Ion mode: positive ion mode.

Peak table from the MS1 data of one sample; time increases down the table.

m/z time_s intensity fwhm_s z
186.980 440 4.0e3 16 -
362.238 440 3.8e3 10 -
280.232 440 5.3e3 4 -
143.959 441 7.6e3 24 -
217.104 441 8.3e3 21 -
577.516 441 3.4e3 5 1
326.305 442 1.0e4 4 1
229.139 442 5.9e3 6 -
348.285 442 3.9e3 3 -
628.535 442 3.4e3 46 -
311.255 442 4.2e3 6 -
383.200 442 3.4e3 3 -
733.554 443 3.5e3 22 -
261.130 443 6.1e3 20 -
372.268 443 3.3e3 10 -
150.101 443 3.3e3 18 -
305.247 444 4.1e3 3 -
125.085 444 1.0e4 54 -
516.387 444 4.1e3 8 -
145.954 444 3.2e3 53 -
735.413 444 5.8e3 3 1
182.961 444 4.2e3 103 -
606.554 444 3.3e3 19 -
142.979 445 6.7e3 3 -
355.283 445 3.5e3 15 -
163.097 445 3.2e3 50 -
328.285 446 6.3e3 3 -
425.322 446 5.4e3 4 -
328.282 447 7.1e3 3 -
218.151 447 3.9e3 3 -
383.167 447 8.4e3 3 1
813.681 447 5.1e3 20 -
269.224 447 3.7e3 3 -
380.313 447 3.3e3 2 -
351.217 447 2.0e4 3 1
435.179 447 8.1e3 4 1
329.575 447 5.2e3 2 -
804.540 447 4.6e3 4 1
259.170 447 4.3e3 3 -
717.413 447 4.3e3 3 1
735.391 447 4.0e3 2 1
452.167 447 3.7e3 4 -
746.570 447 3.5e3 15 -
293.226 448 1.0e4 3 1
811.605 448 5.6e3 2 -
115.054 448 3.9e3 3 -
128.062 448 3.8e3 3 -
389.175 448 3.7e3 3 -
259.166 448 3.7e3 4 -
727.557 448 3.6e3 6 -
225.911 448 5.8e3 13 -
453.157 448 4.3e3 5 -
744.593 448 3.4e3 5 -
752.513 449 3.8e3 20 -
679.415 449 4.1e3 4 -
133.063 450 4.9e3 103 -
460.268 450 3.6e3 10 -
167.987 450 3.6e3 22 -
125.084 450 1.1e4 10 -
472.360 450 5.4e3 22 -
354.285 450 4.8e3 15 -
229.142 450 6.4e3 7 -
560.407 450 3.3e3 9 -
332.326 450 8.3e3 2 -
310.308 450 6.7e3 6 -
280.095 450 6.6e3 37 -
346.253 450 5.8e3 2 -
149.082 451 5.5e3 70 -
256.263 451 1.5e4 5 1
371.265 451 1.0e4 15 1
309.147 451 3.2e3 3 -
293.177 452 6.6e3 3 -
311.150 452 2.1e4 3 1
352.177 452 2.1e4 3 1
255.232 452 1.0e4 3 -
334.206 452 8.2e3 3 1
378.297 452 7.6e3 8 -
318.227 452 7.5e3 3 1
733.553 452 5.1e3 10 -
746.580 452 4.7e3 3 -
299.194 452 3.4e3 2 -
238.222 452 1.1e4 3 -
368.198 453 7.2e3 2 2
735.670 453 7.1e3 2 -
159.076 453 5.1e3 2 -
796.537 453 4.0e3 2 -
720.043 453 1.7e4 2 1
455.180 453 7.8e3 3 -
377.184 453 6.0e3 3 -
633.516 453 5.6e3 4 1
721.190 453 3.1e3 1 -
804.397 454 4.0e3 3 1
354.297 454 1.1e4 3 1
484.471 454 3.4e3 3 1
804.549 455 2.2e4 4 1
359.165 455 2.1e4 4 1
669.415 455 1.9e4 5 1
245.227 455 8.1e3 3 -
115.054 455 6.9e3 3 -
135.116 455 6.6e3 4 -
177.163 455 6.0e3 4 -
792.581 455 5.4e3 4 -
121.102 455 5.4e3 4 -
171.116 455 5.4e3 3 -
209.153 455 5.3e3 3 -
755.376 455 5.1e3 3 1
191.179 455 4.7e3 3 -
161.096 455 4.5e3 3 -
175.148 455 4.5e3 2 -
151.149 455 4.4e3 3 -
358.160 455 4.1e3 3 -
167.107 455 4.0e3 3 -
147.116 455 4.0e3 3 -
752.509 455 3.8e3 4 -
117.070 455 3.3e3 3 -
399.259 455 3.2e3 21 -
687.388 455 1.7e4 3 1
785.584 455 1.6e4 48 -
733.380 455 1.6e4 3 1
207.137 455 1.4e4 3 1
766.568 455 1.3e4 4 1
675.434 455 1.2e4 3 1
184.073 455 1.1e4 60 -
605.548 455 1.1e4 58 1
627.533 455 1.1e4 44 1
813.682 455 1.1e4 37 1
417.201 455 1.1e4 4 -
850.549 455 1.0e4 4 1
259.206 455 9.4e3 3 1
411.180 455 8.6e3 6 1
128.062 455 7.8e3 3 -
223.170 455 7.6e3 3 -
603.533 455 7.5e3 47 1
788.621 455 7.5e3 21 1
830.564 455 7.4e3 4 1
794.566 455 7.1e3 3 1
203.179 455 7.1e3 3 -
131.085 455 6.4e3 3 -
793.548 455 6.4e3 4 -
744.593 455 6.2e3 26 1
816.583 455 5.9e3 4 1
485.185 455 5.5e3 3 -
728.522 455 5.3e3 5 1
725.829 455 5.1e3 2 -
193.123 455 4.5e3 3 -
91.054 455 4.4e3 3 -
577.518 455 4.3e3 32 1
471.331 455 4.3e3 12 -
346.271 455 4.2e3 3 -
703.841 455 4.1e3 3 -
163.149 455 3.9e3 5 -
129.069 455 3.8e3 3 -
629.544 455 3.8e3 33 -
740.551 455 3.8e3 4 -
764.547 455 3.7e3 4 1
119.085 455 3.4e3 3 -
145.101 455 3.4e3 3 -
181.121 455 3.3e3 4 -
723.494 455 3.1e3 3 -
848.537 455 8.4e3 4 1
105.069 455 4.5e3 3 -
218.154 455 4.4e3 3 -
782.851 455 3.9e3 2 -
137.132 455 3.8e3 3 -
706.536 455 3.7e3 9 1
876.574 456 3.6e3 3 1
429.151 456 3.4e3 6 -
218.151 457 4.1e3 7 -
425.287 457 1.7e4 3 1
255.232 457 3.6e3 2 -
582.374 458 4.6e3 3 -
149.082 458 5.6e3 3 -
546.485 458 5.4e3 4 1
142.985 458 3.5e3 6 -
460.271 458 3.2e3 3 -
109.075 459 3.4e3 55 -
369.210 459 8.5e3 3 1
387.182 459 1.4e4 4 1
313.252 459 5.5e3 3 1
450.291 460 8.1e3 35 -
343.787 460 8.4e3 43 -
376.228 460 4.3e3 3 -
443.216 460 3.9e3 3 -
443.212 460 4.0e3 3 -
792.582 461 7.2e3 3 -
764.547 461 6.7e3 3 1
360.220 461 6.5e3 4 -
221.227 461 4.9e3 3 -
303.219 461 4.9e3 5 -
119.084 461 4.1e3 3 -
362.245 461 4.0e3 5 -
824.536 461 3.9e3 5 -
350.273 461 3.7e3 2 -
259.242 461 3.5e3 4 -
689.401 461 3.3e3 2 -
835.662 461 2.2e4 4 1
766.569 461 2.2e4 3 1
335.165 461 2.1e4 5 1
848.537 461 2.1e4 3 1
725.830 461 2.0e4 3 1
